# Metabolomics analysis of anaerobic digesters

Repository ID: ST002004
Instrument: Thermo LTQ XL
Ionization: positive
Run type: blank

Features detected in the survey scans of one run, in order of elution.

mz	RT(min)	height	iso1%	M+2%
286.128	12.40	2.0e4	-	-
270.093	12.40	1.3e4	-	-
419.276	12.40	1.2e4	-	-
289.113	12.41	2.3e4	-	-
207.159	12.41	1.4e4	-	-
114.892	12.41	1.3e4	-	-
328.064	12.41	1.0e4	-	-
372.347	12.41	7.6e3	-	-
237.978	12.41	7.4e3	-	-
286.105	12.43	5.9e4	-	-
286.096	12.43	1.8e4	-	-
609.677	12.43	1.1e4	-	-
81.044	12.43	8.9e3	-	-
98.000	12.43	6.9e3	-	-
120.966	12.44	4.5e4	-	-
80.993	12.44	1.7e4	-	-
79.991	12.44	1.5e4	-	-
480.279	12.44	1.4e4	-	-
321.131	12.44	8.4e3	-	-
167.110	12.44	7.1e3	-	-
193.142	12.44	6.2e3	-	-
164.121	12.46	1.1e4	-	-
370.331	12.46	8.8e3	-	-
330.336	12.47	9.7e3	-	-
553.207	12.49	1.7e4	-	-
96.922	12.49	8.6e3	-	-
136.940	12.50	3.5e5	-	-
240.999	12.50	8.6e3	-	-
268.097	12.52	4.1e4	-	-
104.107	12.52	1.6e4	-	-
455.349	12.52	8.6e3	-	-
507.328	12.52	8.2e3	-	-
286.122	12.53	4.6e4	-	-
274.274	12.53	8.6e3	-	-
163.132	12.53	8.3e3	-	-
124.095	12.53	7.3e3	-	-
286.107	12.55	6.8e4	-	-
164.079	12.55	1.5e4	-	-
463.302	12.55	1.3e4	-	-
286.183	12.55	1.1e4	-	-
267.172	12.55	9.5e3	-	-
372.347	12.55	9.2e3	-	-
146.099	12.55	9.2e3	-	-
83.060	12.55	8.0e3	-	-
112.895	12.56	3.2e4	-	-
391.224	12.56	1.0e4	-	-
153.090	12.56	8.4e3	-	-
286.107	12.58	5.4e4	-	-
327.069	12.58	1.2e4	-	-
306.263	12.58	8.9e3	-	-
158.985	12.58	8.5e3	-	-
611.355	12.59	9.2e3	-	-
130.158	12.61	1.3e5	7	-
81.988	12.61	5.3e4	-	-
193.144	12.61	8.3e3	-	-
166.116	12.62	8.4e3	-	-
286.129	12.65	1.8e4	-	-
59.061	12.65	1.3e4	-	-
64.015	12.67	1.9e5	-	-
326.067	12.67	7.7e4	-	-
286.122	12.67	3.8e4	-	-
288.117	12.67	3.5e4	-	-
61.047	12.67	7.3e3	-	-
364.091	12.68	5.6e4	-	-
305.087	12.68	1.6e4	-	-
324.062	12.68	1.3e4	-	-
199.180	12.68	1.3e4	-	-
269.101	12.68	9.4e3	-	-
123.091	12.70	3.5e5	-	-
309.098	12.70	1.7e4	-	-
243.287	12.70	9.5e3	-	-
60.349	12.70	6.7e3	-	-
286.044	12.71	1.2e4	-	-
345.170	12.72	2.9e4	-	-
146.094	12.72	2.3e4	-	-
234.917	12.72	9.0e3	-	-
278.955	12.72	6.8e3	-	-
326.067	12.74	6.1e4	19	-
268.103	12.74	3.1e4	-	-
345.166	12.74	1.5e4	-	-
270.094	12.74	7.6e3	-	-
123.091	12.75	3.1e5	5	-
165.109	12.75	2.4e5	6	-
325.073	12.75	9.0e4	-	-
112.895	12.75	2.3e4	-	-
193.143	12.75	7.3e3	-	-
372.347	12.75	6.9e3	-	-
74.096	12.77	1.4e5	-	-
288.117	12.77	3.3e4	-	-
281.189	12.77	9.7e3	-	-
163.132	12.77	9.0e3	-	-
378.321	12.77	8.8e3	-	-
321.131	12.77	7.2e3	-	-
286.091	12.78	9.6e3	-	-
164.122	12.78	8.2e3	-	-
112.895	12.80	3.2e4	-	-
224.127	12.81	1.2e4	-	-
79.991	12.81	9.5e3	-	-
240.999	12.81	8.7e3	-	-
164.116	12.83	2.9e4	-	-
286.130	12.83	1.2e4	-	-
324.062	12.83	9.1e3	-	-
391.284	12.83	8.9e3	-	-
77.004	12.83	8.1e3	-	-
268.097	12.84	3.4e4	-	-
233.078	12.84	6.6e3	-	-
480.279	12.86	1.4e4	-	-
98.975	12.86	9.7e3	-	-
237.978	12.86	8.2e3	-	-
277.105	12.87	1.1e4	-	-
105.042	12.87	9.8e3	-	-
268.094	12.87	8.9e3	-	-
525.867	12.87	5.9e3	-	-
164.105	12.89	5.1e4	-	-
166.116	12.89	8.7e3	-	-
411.321	12.89	7.5e3	-	-
268.103	12.90	2.9e4	-	-
286.134	12.90	9.9e3	-	-
286.107	12.92	3.5e4	-	-
220.020	12.92	7.4e3	-	-
281.189	12.92	7.3e3	-	-
286.122	12.93	2.8e4	-	-
124.095	12.93	1.4e4	-	-
286.101	12.95	1.7e4	-	-
309.095	12.95	7.0e3	-	-
458.347	12.96	2.2e4	-	-
81.987	12.98	6.4e4	-	-
224.128	12.98	1.3e4	-	-
326.067	12.99	7.2e4	13	-
455.348	12.99	1.4e4	-	-
164.107	13.01	6.8e4	-	-
194.117	13.01	8.7e3	-	-
136.940	13.02	2.6e5	-	-
80.993	13.04	2.0e4	-	-
524.305	13.04	1.2e4	-	-
278.955	13.04	6.7e3	-	-
168.122	13.04	6.7e3	-	-
146.094	13.05	2.2e4	-	-
302.305	13.07	1.3e4	-	-
165.109	13.08	2.6e5	-	-
164.107	13.08	8.7e4	-	-
289.113	13.08	1.5e4	-	-
324.062	13.08	1.4e4	-	-
61.047	13.08	1.1e4	-	-
269.102	13.08	1.0e4	-	-
158.985	13.08	9.2e3	-	-
64.015	13.10	2.0e5	-	-
83.060	13.10	1.2e4	-	-
207.159	13.10	1.0e4	-	-
436.253	13.10	9.2e3	-	-
182.031	13.10	9.0e3	-	-
222.004	13.10	8.8e3	-	-
60.057	13.10	7.7e3	-	-
107.055	13.10	6.5e3	-	-
111.091	13.10	5.8e3	-	-
140.001	13.11	1.3e5	-	-
286.123	13.11	2.9e4	-	-
104.107	13.11	1.6e4	-	-
165.107	13.11	1.5e4	-	-
198.950	13.11	1.1e4	-	-
98.975	13.11	6.1e3	-	-
117.113	13.13	6.9e3	-	-
164.096	13.14	1.0e4	-	-
611.355	13.14	9.2e3	-	-
286.108	13.16	4.6e4	-	-
77.071	13.16	2.1e4	-	-
60.045	13.16	1.3e4	-	-
406.202	13.16	7.2e3	-	-
330.336	13.17	9.1e3	-	-
192.052	13.17	8.8e3	-	-
114.091	13.19	9.9e3	-	-
164.120	13.20	1.6e4	-	-
309.098	13.22	1.0e4	-	-
243.287	13.22	8.2e3	-	-
166.106	13.23	1.8e5	-	-
435.250	13.23	3.3e4	-	-
268.097	13.23	3.1e4	-	-
60.063	13.23	2.7e4	-	-
144.982	13.23	1.3e4	-	-
124.086	13.23	1.1e4	-	-
338.968	13.23	5.8e3	-	-
325.073	13.25	8.3e4	-	-
286.100	13.25	1.5e4	-	-
286.096	13.25	9.8e3	-	-
184.045	13.25	7.7e3	-	-
77.004	13.25	6.7e3	-	-
202.027	13.25	6.5e3	-	-
286.044	13.26	9.3e3	-	-
241.528	13.26	9.2e3	-	-
109.076	13.26	7.2e3	-	-
69.044	13.26	6.7e3	-	-
284.085	13.26	6.6e3	-	-
164.106	13.28	7.0e4	-	-
365.156	13.28	1.1e4	-	-
199.180	13.29	9.8e3	-	-
60.057	13.29	8.2e3	-	-
263.178	13.31	9.0e3	-	-
288.117	13.32	2.0e4	-	-
414.321	13.32	1.9e4	-	-
286.101	13.32	1.1e4	-	-
164.125	13.32	9.0e3	-	-
150.094	13.34	1.9e4	-	-
100.112	13.34	7.3e3	-	-
267.172	13.34	7.2e3	-	-
88.075	13.35	1.2e5	-	-
200.026	13.35	1.9e4	-	-
167.110	13.35	1.4e4	-	-
131.162	13.35	1.1e4	-	-
234.916	13.35	7.5e3	-	-
64.015	13.36	1.9e5	-	-
178.125	13.36	5.1e4	-	-
164.079	13.36	1.9e4	-	-
269.100	13.36	1.0e4	-	-
391.284	13.36	1.0e4	-	-
325.073	13.38	7.3e4	-	-
104.107	13.38	1.7e4	-	-
114.892	13.38	1.4e4	-	-
391.224	13.38	8.4e3	-	-
74.096	13.39	1.8e5	-	-
192.141	13.39	1.1e5	9	-
146.093	13.39	2.2e4	-	-
105.042	13.41	9.1e3	-	-
139.989	13.41	7.7e3	-	-
164.106	13.42	9.3e4	-	-
151.096	13.42	1.3e4	-	-
220.021	13.42	1.1e4	-	-
98.975	13.42	1.0e4	-	-
372.347	13.42	9.2e3	-	-
64.015	13.45	1.7e5	-	-
101.071	13.45	6.8e4	-	-
81.987	13.45	6.3e4	-	-
324.076	13.45	1.6e4	-	-
306.264	13.45	9.1e3	-	-
546.398	13.45	8.7e3	-	-
82.970	13.45	7.9e3	-	-
146.099	13.47	1.4e4	-	-
112.895	13.48	4.5e4	-	-
166.116	13.48	9.6e3	-	-
277.104	13.48	9.3e3	-	-
286.128	13.48	9.0e3	-	-
377.006	13.48	6.1e3	-	-
118.086	13.50	3.4e4	-	-
124.095	13.50	1.4e4	-	-
611.354	13.51	9.3e3	-	-
165.109	13.53	3.5e5	6	-
166.106	13.53	2.2e5	-	-
286.122	13.53	1.6e4	-	-
463.302	13.53	1.3e4	-	-
286.108	13.54	2.0e4	-	-
286.129	13.54	1.1e4	-	-
324.061	13.56	1.3e4	-	-
130.058	13.56	7.0e3	-	-
325.072	13.57	5.0e4	-	-
168.122	13.57	9.3e3	-	-
436.254	13.57	8.6e3	-	-
222.152	13.57	8.4e3	-	-
285.973	13.59	6.7e3	-	-
183.047	13.60	4.1e4	-	-
98.975	13.60	3.4e4	-	-
197.955	13.60	1.7e4	-	-
81.520	13.62	1.5e4	-	-
572.942	13.62	1.4e4	-	-
207.159	13.62	1.1e4	-	-
146.094	13.63	2.1e4	-	-
355.945	13.63	1.5e4	-	-
117.113	13.63	1.4e4	-	-
201.020	13.63	1.0e4	-	-
259.060	13.63	9.3e3	-	-
172.907	13.63	7.8e3	-	-
158.012	13.65	2.9e5	-	-
286.105	13.65	1.4e4	-	-
64.015	13.66	1.7e5	-	-
98.975	13.66	5.1e4	-	-
204.141	13.66	2.0e4	-	-
143.994	13.66	1.3e4	-	-
208.557	13.66	1.2e4	-	-
223.010	13.66	1.0e4	-	-
219.014	13.66	9.0e3	-	-
241.528	13.68	3.5e4	-	-
268.097	13.68	2.4e4	-	-
192.544	13.68	1.9e4	-	-
262.041	13.68	1.8e4	-	-
155.154	13.68	1.4e4	-	-
524.304	13.68	1.2e4	-	-
305.087	13.68	1.1e4	-	-
282.013	13.68	1.1e4	-	-
193.144	13.68	6.9e3	-	-
165.109	13.69	3.3e5	-	-
384.082	13.69	4.8e4	-	-
164.049	13.69	2.6e4	-	-
164.171	13.69	2.5e4	-	-
512.930	13.69	1.6e4	-	-
102.033	13.69	1.5e4	-	-
320.978	13.69	1.2e4	-	-
256.947	13.69	1.2e4	-	-
158.983	13.69	1.1e4	-	-
200.035	13.69	1.0e4	-	-
256.939	13.69	8.2e3	-	-
200.042	13.71	1.9e4	-	-
131.162	13.71	9.4e3	-	-
200.030	13.72	1.9e4	-	-
159.999	13.72	1.6e4	-	-
213.934	13.72	1.6e4	-	-
200.014	13.72	1.6e4	-	-
90.526	13.72	1.4e4	-	-
163.132	13.72	9.0e3	-	-
109.076	13.74	7.6e3	-	-
107.031	13.74	6.9e3	-	-
164.107	13.75	1.1e5	-	-
325.072	13.75	3.5e4	-	-
286.107	13.75	2.1e4	-	-
158.984	13.75	2.1e4	-	-
185.021	13.75	1.8e4	-	-
256.943	13.75	9.8e3	-	-
243.287	13.75	9.1e3	-	-
199.180	13.75	8.4e3	-	-
158.001	13.75	8.4e3	-	-
165.109	13.76	3.5e5	-	-
330.897	13.76	1.0e4	-	-
232.929	13.76	7.7e3	-	-
158.985	13.81	2.4e4	-	-
193.142	13.82	8.7e3	-	-
192.052	13.84	1.6e4	-	-
83.060	13.84	8.7e3	-	-
82.970	13.84	7.7e3	-	-
325.073	13.85	2.6e4	-	-
324.061	13.85	8.9e3	-	-
130.058	13.85	8.6e3	-	-
302.305	13.85	7.3e3	-	-
274.273	13.85	6.1e3	-	-
164.114	13.87	6.4e4	-	-
228.493	13.87	1.1e4	-	-
260.957	13.87	8.9e3	-	-
200.032	13.88	1.9e4	-	-
200.030	13.88	1.8e4	-	-
290.512	13.88	1.3e4	-	-
167.110	13.88	1.3e4	-	-
256.946	13.88	9.1e3	-	-
164.096	13.90	1.3e4	-	-
164.106	13.91	7.7e4	-	-
140.004	13.91	7.1e3	-	-
286.108	13.93	1.5e4	-	-
157.997	13.93	6.5e3	-	-
523.302	13.94	3.7e4	-	-
98.975	13.94	2.9e4	-	-
146.094	13.94	2.4e4	-	-
77.071	13.94	1.4e4	-	-
139.990	13.94	1.2e4	-	-
199.001	13.96	1.8e4	-	-
114.892	13.96	1.2e4	-	-
105.042	13.96	1.0e4	-	-
321.131	13.96	9.8e3	-	-
109.076	13.96	9.1e3	-	-
158.002	13.96	8.5e3	-	-
219.013	13.96	7.1e3	-	-
256.951	13.97	1.9e4	-	-
196.954	13.97	1.0e4	-	-
131.162	13.97	9.8e3	-	-
406.202	13.97	9.4e3	-	-
258.971	13.97	7.7e3	-	-
512.929	13.99	1.0e4	-	-
79.991	13.99	8.2e3	-	-
83.060	14.00	8.9e3	-	-
330.897	14.00	6.9e3	-	-
98.975	14.02	3.3e4	-	-
158.986	14.02	1.8e4	-	-
136.940	14.03	1.6e5	-	-
200.026	14.03	7.4e4	-	-
286.119	14.03	4.4e4	-	-
155.154	14.03	1.0e4	-	-
222.026	14.03	5.9e3	-	-
326.069	14.05	2.3e4	-	-
277.104	14.05	1.3e4	-	-
320.978	14.05	1.2e4	-	-
61.047	14.05	1.1e4	-	-
157.999	14.05	1.1e4	-	-
507.328	14.05	8.8e3	-	-
164.106	14.06	7.3e4	-	-
164.100	14.06	1.7e4	-	-
164.096	14.06	1.1e4	-	-
60.045	14.06	1.1e4	-	-
200.996	14.08	8.3e3	-	-
228.002	14.08	8.1e3	-	-
98.000	14.08	6.8e3	-	-
415.958	14.08	6.2e3	-	-
158.012	14.09	2.5e5	4	-
200.018	14.09	4.0e4	-	-
164.079	14.09	2.0e4	-	-
207.159	14.09	1.5e4	-	-
228.493	14.09	1.2e4	-	-
365.156	14.09	1.1e4	-	-
260.957	14.09	9.4e3	-	-
199.982	14.09	8.6e3	-	-
181.024	14.09	7.3e3	-	-
165.109	14.11	3.1e5	-	-
256.947	14.11	1.9e4	-	-
288.117	14.11	1.3e4	-	-
124.086	14.11	1.2e4	-	-
243.287	14.11	9.7e3	-	-
164.093	14.11	9.1e3	-	-
